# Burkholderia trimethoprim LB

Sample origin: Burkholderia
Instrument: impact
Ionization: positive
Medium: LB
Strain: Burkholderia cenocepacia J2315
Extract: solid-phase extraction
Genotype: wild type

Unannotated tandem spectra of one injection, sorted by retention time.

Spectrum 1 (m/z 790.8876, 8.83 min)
70.0688,141 86.1009,123 199.1188,151 227.1150,305 229.1321,106 229.1665,158 261.0206,205 296.2120,103 344.1997,1000 345.2028,167

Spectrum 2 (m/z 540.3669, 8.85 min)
70.0320,162 72.0843,1000 89.1118,928 98.0651,170 115.0925,154 141.1095,960 142.1126,74 158.1368,365 378.3203,115 395.3475,122

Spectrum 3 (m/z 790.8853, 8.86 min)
70.0686,101 86.1010,94 199.1182,119 227.1150,276 229.1302,120 229.1664,103 261.0209,187 296.2131,81 344.2000,1000 345.2030,147

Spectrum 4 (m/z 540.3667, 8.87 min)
70.0321,228 72.0843,1000 89.1118,915 98.0650,155 99.0963,81 115.0925,150 141.1096,948 158.1370,372 378.3207,127 395.3483,113

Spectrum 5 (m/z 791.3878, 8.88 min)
70.0687,153 86.1007,133 199.1185,138 227.1146,268 229.1304,94 229.1668,143 245.1257,83 261.0207,213 344.1994,1000 345.2037,160

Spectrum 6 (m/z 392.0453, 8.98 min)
136.0818,45 216.9553,41 231.9799,83 259.9785,48 275.0009,1000 276.0037,95 276.9972,58 285.9629,140 346.9954,191 355.2829,79

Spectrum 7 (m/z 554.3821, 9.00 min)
70.0321,102 70.0682,133 86.1007,1000 103.1282,973 116.0770,153 129.1084,90 155.1259,941 172.1532,213 229.1675,102 409.3645,91

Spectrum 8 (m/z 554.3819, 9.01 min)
70.0321,113 70.0687,70 86.1006,1000 87.1043,70 103.1280,865 155.1260,917 156.1295,80 172.1533,158 229.1668,69 409.3630,76

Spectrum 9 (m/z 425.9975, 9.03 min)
318.0238,121 332.0027,131 346.0210,185 349.9608,149 364.9857,1000 365.9895,227 377.9583,140 392.9805,475 410.9931,684 411.9963,134

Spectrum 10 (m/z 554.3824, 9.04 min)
70.0324,132 86.1006,1000 87.1040,62 103.1282,844 104.1311,47 129.1089,45 155.1259,779 156.1292,81 172.1536,173 409.3644,83

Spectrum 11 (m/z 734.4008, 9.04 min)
70.0319,205 128.0771,670 130.0933,169 139.0573,1000 145.1045,639 147.1202,315 197.1026,167 214.1296,189 229.1663,120 388.2684,117

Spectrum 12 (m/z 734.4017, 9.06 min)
70.0320,278 74.0275,94 82.0692,104 128.0771,649 139.0573,1000 145.1044,651 147.1202,116 197.1021,189 214.1297,190 229.1669,116

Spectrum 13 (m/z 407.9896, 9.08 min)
107.0037,779 256.0052,470 284.0016,188 299.9801,492 302.0135,264 327.9763,200 345.9869,185 361.0114,1000 362.0147,198 363.0091,120

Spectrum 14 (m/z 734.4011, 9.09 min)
70.0323,213 74.0272,78 82.0691,93 128.0770,568 139.0574,1000 140.0606,72 145.1045,665 147.1208,70 197.1022,153 214.1297,172

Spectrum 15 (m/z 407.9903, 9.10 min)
107.0037,747 256.0051,372 284.0016,142 299.9800,338 302.0132,203 327.9756,145 345.9875,190 361.0121,1000 362.0139,176 363.0079,84

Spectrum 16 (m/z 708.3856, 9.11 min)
70.0325,169 70.0689,191 128.0771,706 139.0570,1000 145.1047,668 197.1024,208 214.1299,170 229.1662,142 230.1255,238 336.2718,172

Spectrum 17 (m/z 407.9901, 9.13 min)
107.0038,810 256.0053,412 284.0030,166 299.9796,415 302.0124,233 327.9776,144 345.9891,206 361.0118,1000 362.0130,182 363.0100,99

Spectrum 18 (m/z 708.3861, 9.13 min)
70.0320,150 70.0693,175 128.0770,739 139.0573,1000 145.1049,585 197.1015,182 214.1298,146 229.1665,158 230.1256,174 336.2718,155

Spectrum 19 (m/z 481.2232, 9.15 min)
70.0687,195 122.0774,154 199.0351,219 227.0312,198 229.1667,401 235.1669,172 261.0206,1000 262.0255,144 263.0172,153 263.1642,246

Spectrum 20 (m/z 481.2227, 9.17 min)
70.0683,165 199.0349,255 212.0068,120 227.0310,193 229.1665,331 235.1678,156 261.0207,1000 262.0226,147 263.0174,163 263.1635,280

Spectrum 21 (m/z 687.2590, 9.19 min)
139.1302,470 167.1267,555 195.1233,860 199.0347,288 215.1504,185 227.0313,343 261.0210,1000 262.0236,108 263.0173,102 409.2665,113

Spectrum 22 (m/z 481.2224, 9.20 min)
70.0685,185 122.0774,117 199.0342,193 227.0311,180 229.1660,368 235.1674,144 261.0206,1000 262.0234,131 263.0170,137 263.1636,264

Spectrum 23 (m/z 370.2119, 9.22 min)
70.0687,713 86.1007,152 183.1580,97 188.0558,297 229.1664,1000 230.1698,102 231.1366,122 273.1487,658 274.1523,99 301.1447,245

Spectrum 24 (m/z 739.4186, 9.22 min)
70.0685,199 183.1583,135 211.1551,59 229.1662,1000 230.1692,106 270.1587,56 273.1484,265 301.1445,217 439.3134,187 511.2927,119

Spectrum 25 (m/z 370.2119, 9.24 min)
70.0685,726 86.1009,124 183.1593,97 188.0542,277 211.1552,109 229.1665,1000 230.1699,133 231.1371,104 273.1484,703 301.1446,300

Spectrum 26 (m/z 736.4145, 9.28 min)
70.0684,279 199.1178,463 216.1453,493 218.1608,490 229.1667,993 268.1429,873 270.1583,1000 273.1493,274 301.1454,228 439.3137,186

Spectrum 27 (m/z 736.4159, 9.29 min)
139.0571,145 199.1178,510 216.1450,616 218.1610,349 229.1661,434 268.1425,1000 269.1461,135 270.1586,667 273.1484,119 337.1683,157

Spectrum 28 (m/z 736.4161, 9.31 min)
139.0570,113 197.1020,119 199.1178,504 216.1454,625 218.1610,198 229.1667,159 268.1429,1000 269.1460,114 270.1588,369 337.1676,131

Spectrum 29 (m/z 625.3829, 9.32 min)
70.0323,97 70.0686,119 88.0802,347 105.1074,1000 106.1106,43 139.0573,141 156.1213,133 157.1044,58 174.1327,433 226.1323,47

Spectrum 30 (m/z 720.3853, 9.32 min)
70.0319,284 74.0270,123 82.0697,129 128.0770,696 139.0574,1000 145.1046,572 197.1031,178 214.1296,122 229.1668,191 348.2729,111

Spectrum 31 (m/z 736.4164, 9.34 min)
139.0573,104 197.1021,73 198.1337,89 199.1181,426 216.1452,582 229.1663,89 268.1428,1000 269.1466,115 270.1583,130 337.1678,159

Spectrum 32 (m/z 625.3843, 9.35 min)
70.0322,79 70.0684,117 88.0800,380 105.1073,1000 106.1101,59 139.0573,129 156.1204,92 157.1051,65 174.1329,475 226.1297,41

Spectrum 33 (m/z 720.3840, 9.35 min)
70.0325,209 70.0687,180 82.0685,156 128.0772,914 139.0573,1000 145.1045,862 197.1024,239 214.1297,162 229.1659,238 398.2615,172

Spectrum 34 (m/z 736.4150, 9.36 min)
139.0569,122 197.1017,94 198.1344,94 199.1178,484 216.1453,635 229.1660,108 268.1433,1000 269.1457,136 270.1586,98 337.1678,134

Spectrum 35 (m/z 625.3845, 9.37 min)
70.0319,64 70.0684,129 88.0799,299 105.1074,1000 139.0577,102 156.1211,64 157.1048,72 174.1325,504 226.1288,40 229.1667,41

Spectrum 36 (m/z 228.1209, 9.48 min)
140.0446,61 201.5980,55 207.6168,478 208.1189,91 216.6233,1000 217.1245,223 225.6288,110

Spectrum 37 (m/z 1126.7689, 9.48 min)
376.2785,1000 377.2817,212 751.5486,222 752.5515,98

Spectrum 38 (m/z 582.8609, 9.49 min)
116.0765,35 229.1683,49 376.2774,139 395.2530,1000 395.7552,486 396.2552,141 396.7583,44 404.2590,528 404.7592,289 405.2624,72

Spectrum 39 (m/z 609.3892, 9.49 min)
70.0322,205 70.0680,68 72.0839,529 89.1115,975 115.0921,187 139.0572,238 141.1089,424 158.1366,1000 210.1355,119 376.2786,107

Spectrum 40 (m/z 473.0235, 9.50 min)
90.0593,125 215.0303,258 276.0412,174 332.0349,354 364.0082,1000 365.0099,170 379.0321,364 382.3139,193 425.0392,851 426.0421,160

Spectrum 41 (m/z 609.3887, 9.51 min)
70.0320,158 70.0684,57 72.0842,507 89.1116,930 115.0925,163 139.0570,214 141.1092,370 158.1366,1000 159.1395,78 210.1343,122

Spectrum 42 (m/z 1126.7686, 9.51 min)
376.2785,1000 377.2819,222 751.5484,215 752.5524,101

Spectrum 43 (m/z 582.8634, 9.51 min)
70.0682,51 229.1666,65 376.2791,165 395.2531,1000 395.7542,376 396.2560,146 404.2587,550 404.7603,236 405.2612,81

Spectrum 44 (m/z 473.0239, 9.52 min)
215.0300,245 276.0406,126 332.0343,359 364.0082,1000 365.0115,193 379.0321,338 382.3153,131 407.0281,144 425.0398,838 426.0430,167

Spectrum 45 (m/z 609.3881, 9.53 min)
70.0320,177 72.0842,525 89.1117,888 115.0924,154 139.0570,245 141.1089,385 158.1365,1000 159.1391,59 167.0902,59 210.1346,150

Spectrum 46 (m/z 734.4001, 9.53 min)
70.0319,180 82.0694,77 128.0770,563 130.0926,122 139.0571,1000 145.1044,535 147.1202,222 197.1020,165 214.1294,140 376.2784,109

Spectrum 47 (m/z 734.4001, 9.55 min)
70.0321,206 74.0272,86 82.0690,108 128.0768,666 130.0927,77 139.0570,1000 145.1044,645 147.1201,132 197.1018,178 214.1293,171

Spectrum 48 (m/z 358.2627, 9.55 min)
70.0686,68 81.0735,77 83.0890,82 90.0592,184 95.0900,87 113.0763,158 159.0843,435 340.2651,1000 341.2644,532 342.2642,102

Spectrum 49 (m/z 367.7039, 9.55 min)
70.0321,461 95.0900,147 128.0768,442 139.0571,1000 145.1047,585 147.1208,156 197.1020,264 214.1292,210 337.2534,260 352.1787,241

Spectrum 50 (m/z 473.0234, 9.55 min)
215.0298,240 276.0408,123 332.0345,361 364.0068,1000 365.0122,181 379.0316,385 382.3134,131 407.0280,127 425.0386,910 426.0419,153

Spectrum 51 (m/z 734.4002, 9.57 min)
70.0320,191 74.0272,90 82.0689,104 128.0767,725 139.0570,1000 140.0602,55 145.1043,706 197.1020,200 214.1292,213 266.1270,61

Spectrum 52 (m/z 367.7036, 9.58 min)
70.0321,471 82.0693,163 128.0769,522 139.0569,1000 145.1044,593 197.1016,289 214.1290,248 283.1544,165 337.2546,248 352.1796,208

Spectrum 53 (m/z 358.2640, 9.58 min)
70.0690,87 72.0478,57 83.0890,67 90.0595,161 95.0902,128 113.0766,181 159.0847,495 340.2653,1000 341.2635,625 342.2660,107

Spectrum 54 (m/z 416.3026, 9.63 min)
84.0485,64 96.0489,330 109.0338,62 126.0610,360 144.0728,1000 145.0761,61 332.2753,60 350.2858,133 380.2982,95 398.3097,277

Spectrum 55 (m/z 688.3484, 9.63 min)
70.0682,324 116.0761,300 183.1582,837 211.1551,423 250.0736,343 268.0851,281 326.2242,909 335.1667,1000 363.1650,292 573.3109,324

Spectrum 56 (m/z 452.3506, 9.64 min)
70.0319,143 72.0840,772 89.1115,577 98.0647,135 115.0921,85 141.1093,1000 142.1113,73 158.1367,162 366.3210,85 383.3457,72

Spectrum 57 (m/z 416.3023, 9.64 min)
84.0483,70 96.0491,281 109.0340,68 126.0612,351 144.0726,1000 145.0759,80 350.2877,168 380.2990,75 398.3101,250 399.3137,67

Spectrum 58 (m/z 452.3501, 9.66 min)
70.0319,154 72.0843,869 89.1117,530 98.0647,142 115.0921,98 141.1092,1000 142.1126,95 158.1367,169 366.3195,80 383.3469,72

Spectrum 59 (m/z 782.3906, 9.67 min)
70.0685,150 229.1664,190 255.1256,186 275.1317,124 283.1214,1000 284.1241,167 303.1280,458 344.1929,248 372.1888,130 665.3609,150

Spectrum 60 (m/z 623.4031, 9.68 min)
70.0319,131 86.1006,523 103.1279,1000 129.1085,77 139.0571,208 155.1256,464 172.1528,682 224.1501,576 225.1530,67 229.1668,59

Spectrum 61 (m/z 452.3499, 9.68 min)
70.0320,96 72.0841,742 89.1117,540 98.0650,159 99.0962,66 115.0926,113 141.1092,1000 158.1372,191 366.3192,84 383.3451,76

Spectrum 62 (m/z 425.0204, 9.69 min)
276.0403,222 308.0139,74 332.0343,313 336.0112,73 364.0075,1000 365.0082,181 366.0045,122 379.0317,501 380.0354,81 407.0277,192

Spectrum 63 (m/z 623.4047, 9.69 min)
70.0324,133 84.0848,55 86.1005,432 103.1279,1000 129.1083,66 139.0565,150 155.1255,407 172.1528,566 224.1504,437 225.1526,70

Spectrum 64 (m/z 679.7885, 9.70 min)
70.0684,147 183.1578,48 213.0977,46 230.1247,1000 231.1285,121 330.0810,72 493.1537,86 521.1493,50

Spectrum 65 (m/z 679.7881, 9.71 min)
70.0682,158 183.1584,36 213.0977,53 230.1248,1000 231.1276,105 330.0823,73 337.2388,39 493.1524,95 521.1492,49

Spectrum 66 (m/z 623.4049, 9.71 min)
70.0323,97 86.1006,458 103.1280,1000 129.1089,75 139.0571,169 155.1254,436 172.1527,590 173.1561,66 181.1057,67 224.1502,501

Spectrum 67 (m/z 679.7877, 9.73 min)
70.0684,180 133.0671,38 183.1586,43 213.0975,63 230.1249,1000 231.1279,113 330.0814,77 337.2395,43 493.1533,97 521.1495,49

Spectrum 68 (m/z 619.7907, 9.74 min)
70.0684,139 86.1006,134 103.1276,63 172.1532,90 245.1251,1000 246.1283,98 284.0916,80 342.1983,84 383.1649,81 411.1613,58

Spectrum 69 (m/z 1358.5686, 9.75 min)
365.2363,150 521.1484,132 594.3546,1000 595.3567,267 765.2811,203 766.2867,84 838.4861,176 1129.5117,271 1130.5135,150 1131.5170,87

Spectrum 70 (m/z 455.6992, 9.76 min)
70.0683,403 130.0561,93 147.0837,208 227.1147,83 244.1407,1000 245.1445,108 330.0816,536 331.0841,98 344.0980,103 443.1714,288

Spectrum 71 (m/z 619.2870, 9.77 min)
70.0684,119 86.1004,72 120.0865,52 245.1249,1000 246.1285,113 284.0911,80 312.0886,40 342.1972,82 383.1644,77 411.1625,56

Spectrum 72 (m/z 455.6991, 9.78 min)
70.0683,346 130.0558,71 147.0836,163 227.1137,93 244.1411,1000 245.1444,126 330.0815,499 331.0840,95 344.0979,89 443.1711,296

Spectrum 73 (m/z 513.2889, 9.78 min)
70.0682,327 72.0845,121 120.0865,123 171.1577,185 199.1536,206 217.1432,102 245.1253,1000 342.1966,133 414.2384,213 414.7388,124

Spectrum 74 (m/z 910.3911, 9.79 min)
244.1410,716 330.0815,724 331.0845,117 344.0982,85 443.1707,1000 444.1737,239 445.1691,115 471.1676,419 472.1706,94 667.2985,187

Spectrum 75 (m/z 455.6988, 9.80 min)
70.0684,364 130.0561,84 147.0835,181 227.1137,101 244.1411,1000 245.1444,128 330.0812,505 331.0843,93 344.0973,89 443.1706,305

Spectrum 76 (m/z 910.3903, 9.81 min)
244.1412,691 330.0811,723 331.0846,118 358.0774,88 443.1710,1000 444.1742,224 445.1688,115 471.1678,400 472.1703,100 667.2984,176

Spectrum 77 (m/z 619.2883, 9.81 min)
70.0682,108 86.1004,61 101.0758,56 120.0863,55 245.1254,1000 246.1293,117 284.0915,80 342.1977,82 383.1657,73 411.1610,57

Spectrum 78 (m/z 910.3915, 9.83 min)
244.1414,738 330.0812,781 331.0845,119 344.0978,91 443.1708,1000 444.1743,237 445.1685,112 471.1675,411 472.1707,100 667.2982,174

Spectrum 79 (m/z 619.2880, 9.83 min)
70.0685,127 86.1006,73 101.0757,42 120.0866,56 245.1255,1000 246.1283,114 284.0912,78 342.1985,98 383.1664,64 411.1615,49

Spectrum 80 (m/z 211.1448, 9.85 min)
70.0689,1000 86.1004,611 98.0650,685 114.0975,227 138.1338,349 154.0828,479 183.1593,260

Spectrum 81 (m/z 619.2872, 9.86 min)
70.0683,129 86.1005,86 101.0758,43 120.0865,49 245.1253,1000 246.1286,114 284.0913,95 342.1982,91 383.1646,62 411.1610,50

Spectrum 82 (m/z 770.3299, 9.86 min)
70.0683,142 229.1663,194 263.1524,1000 264.1560,130 284.0913,455 312.0877,382 360.2096,647 361.2121,121 383.1646,360 411.1600,82

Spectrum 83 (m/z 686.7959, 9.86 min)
70.0684,169 227.0297,83 229.1666,129 230.1250,1000 231.1280,138 261.0208,488 263.0189,76 275.1520,88 337.2400,191 365.2352,89

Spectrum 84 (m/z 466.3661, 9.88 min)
70.0320,146 86.1002,734 103.1278,466 129.1092,45 155.1256,1000 156.1287,105 172.1522,76 359.9981,66 387.9946,53

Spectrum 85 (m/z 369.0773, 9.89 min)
121.0814,252 122.0895,531 123.0976,737 273.0833,195 274.0916,220 289.1148,678 305.0944,329 307.0724,1000 321.0891,348 322.0979,459

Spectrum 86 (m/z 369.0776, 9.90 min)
121.0821,212 122.0894,487 123.0979,534 274.0910,183 289.1144,510 305.0942,294 307.0714,1000 308.0767,177 321.0884,227 322.0953,433

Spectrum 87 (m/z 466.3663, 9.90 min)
70.0317,151 86.1002,693 103.1279,504 129.1087,61 155.1253,1000 156.1291,118 159.0835,92 359.9995,121 387.9958,85 397.3614,62

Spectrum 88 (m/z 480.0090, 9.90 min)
235.1655,249 261.0194,511 414.0131,185 418.9982,230 421.0114,428 432.0237,1000 433.0276,234 434.0225,802 435.0265,238 462.0180,282

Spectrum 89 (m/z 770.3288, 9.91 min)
70.0684,167 229.1660,226 263.1518,1000 264.1549,85 284.0918,403 312.0874,326 360.2096,700 361.2125,129 383.1645,427 384.1671,83

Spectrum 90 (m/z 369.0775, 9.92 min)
121.0816,248 122.0897,427 123.0975,481 273.0827,161 274.0903,198 289.1146,624 305.0927,338 307.0719,1000 321.0872,202 322.0957,411

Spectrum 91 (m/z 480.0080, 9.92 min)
261.0197,164 414.0123,221 418.9981,241 421.0125,394 432.0233,928 433.0261,182 434.0220,1000 435.0262,230 436.0189,145 462.0189,226

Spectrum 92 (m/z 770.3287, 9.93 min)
70.0684,147 229.1661,201 255.1256,88 263.1520,1000 264.1562,131 284.0920,396 312.0883,305 360.2091,757 361.2133,142 383.1644,373

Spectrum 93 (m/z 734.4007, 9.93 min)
70.0317,169 128.0766,598 139.0568,792 145.1044,1000 197.1015,425 214.1288,413 229.1656,168 261.0199,141 266.1273,191 335.1513,103

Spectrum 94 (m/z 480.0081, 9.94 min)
386.0149,142 414.0121,173 418.9975,145 421.0126,414 432.0240,929 433.0266,220 434.0221,1000 435.0244,211 462.0174,192 465.0062,146

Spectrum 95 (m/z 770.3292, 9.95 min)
70.0682,180 229.1666,226 255.1243,94 263.1523,1000 264.1555,163 284.0915,420 312.0882,339 360.2090,637 361.2121,105 383.1644,427

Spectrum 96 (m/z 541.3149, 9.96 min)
70.0319,907 90.0591,213 95.0895,72 141.0723,356 159.0843,1000 160.0869,65 337.2554,67 452.2865,737 453.2889,163 539.2385,63

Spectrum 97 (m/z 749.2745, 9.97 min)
70.0685,80 229.1661,162 330.0819,259 394.0796,466 395.0832,88 422.0765,405 493.1529,1000 494.1559,245 495.1487,169 521.1465,67

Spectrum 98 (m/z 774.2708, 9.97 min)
70.0684,261 227.1288,280 229.1659,1000 255.1252,448 263.1521,144 274.0158,400 283.1225,390 302.0122,224 380.1790,206 511.2787,210

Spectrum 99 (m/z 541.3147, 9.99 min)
70.0321,808 81.0735,67 90.0593,217 95.0904,90 141.0724,339 159.0842,1000 160.0878,65 337.2545,85 452.2858,670 453.2902,158

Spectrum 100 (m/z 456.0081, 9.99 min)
70.0681,498 244.1406,841 330.0804,637 362.0144,503 374.0334,580 376.0477,416 394.0056,1000 408.0221,760 410.0207,726 425.9803,964

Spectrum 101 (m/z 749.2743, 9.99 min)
70.0686,89 229.1656,170 330.0814,268 394.0799,484 395.0818,93 422.0752,357 493.1529,1000 494.1554,219 495.1505,134 521.1477,85

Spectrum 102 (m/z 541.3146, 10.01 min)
70.0319,915 81.0738,67 90.0593,253 95.0901,87 141.0727,354 159.0839,1000 337.2532,87 452.2860,716 453.2885,193 539.2366,83

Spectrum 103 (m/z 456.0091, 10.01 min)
244.1410,670 330.0823,455 362.0162,735 374.0360,470 376.0471,419 394.0069,724 394.9996,405 408.0213,644 410.0193,1000 425.9808,677

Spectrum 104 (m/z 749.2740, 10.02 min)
70.0683,90 229.1659,120 330.0813,270 394.0795,433 422.0757,372 423.0777,80 493.1529,1000 494.1544,213 495.1496,136 521.1492,85

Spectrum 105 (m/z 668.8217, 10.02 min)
70.0681,214 86.1004,131 199.1175,219 215.1491,153 227.1140,365 245.1258,180 261.0198,181 342.1979,155 344.1982,1000 345.2022,141

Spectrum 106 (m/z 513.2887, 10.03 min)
70.0680,324 72.0841,113 120.0864,144 171.1572,170 199.1537,201 229.1662,98 245.1253,1000 246.1276,110 342.1988,113 414.2379,179

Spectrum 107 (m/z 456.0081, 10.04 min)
70.0683,334 244.1408,598 362.0150,517 410.0208,1000 425.9790,409

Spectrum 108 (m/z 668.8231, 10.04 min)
70.0684,151 86.1011,117 199.1169,178 215.1490,118 227.1137,351 261.0205,141 284.0914,117 342.1984,154 344.1987,1000 345.2015,170

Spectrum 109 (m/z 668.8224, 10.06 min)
86.1006,150 199.1175,234 215.1499,136 227.1133,361 229.1305,140 261.0197,169 342.1991,142 344.1985,1000 345.2024,164 411.2812,139

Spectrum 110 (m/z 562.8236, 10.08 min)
70.0684,432 72.0841,401 171.1572,439 199.1538,499 227.1146,359 261.0199,387 344.1992,1000 459.3057,398 463.7751,565 487.3000,819

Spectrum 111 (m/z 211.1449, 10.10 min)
70.0682,746 86.1000,1000 98.0641,760 138.1350,294 154.0813,665 169.0845,228 183.1585,264

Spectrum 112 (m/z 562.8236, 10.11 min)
70.0684,620 72.0840,328 118.0914,429 171.1580,510 199.1535,473 261.0196,363 344.1980,1000 459.3057,362 463.7733,513 487.3020,764

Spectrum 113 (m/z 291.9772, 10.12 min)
206.9908,71 207.9989,227 210.0142,157 239.9717,71 240.9803,144 241.9879,268 242.9924,146 259.9449,146 274.9694,92 289.9934,1000

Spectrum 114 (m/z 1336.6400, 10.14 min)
411.1636,267 455.2863,260 472.2636,220 583.3521,838 584.3534,285 865.4401,255 926.5421,1000 927.5452,516 993.5053,776 994.5106,487

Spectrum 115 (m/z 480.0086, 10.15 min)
386.0164,169 414.0111,277 418.9962,257 432.0231,846 433.0248,196 434.0207,1000 435.0268,185 436.0170,145 446.9942,139 462.0170,238

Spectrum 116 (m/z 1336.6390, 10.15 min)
411.1615,228 455.2866,425 583.3512,673 584.3541,226 865.4377,273 926.5415,1000 927.5469,564 993.5051,745 994.5069,438 995.5048,179

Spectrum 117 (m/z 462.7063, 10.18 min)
147.0838,124 197.1742,130 199.0335,210 212.0059,125 225.1706,151 227.0300,188 244.1408,623 261.0197,1000 262.0226,132 263.0166,160

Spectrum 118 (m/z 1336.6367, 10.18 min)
411.1583,224 455.2885,334 583.3507,735 752.3488,172 865.4380,214 926.5407,1000 927.5456,453 993.5032,836 994.5045,431 995.5115,224
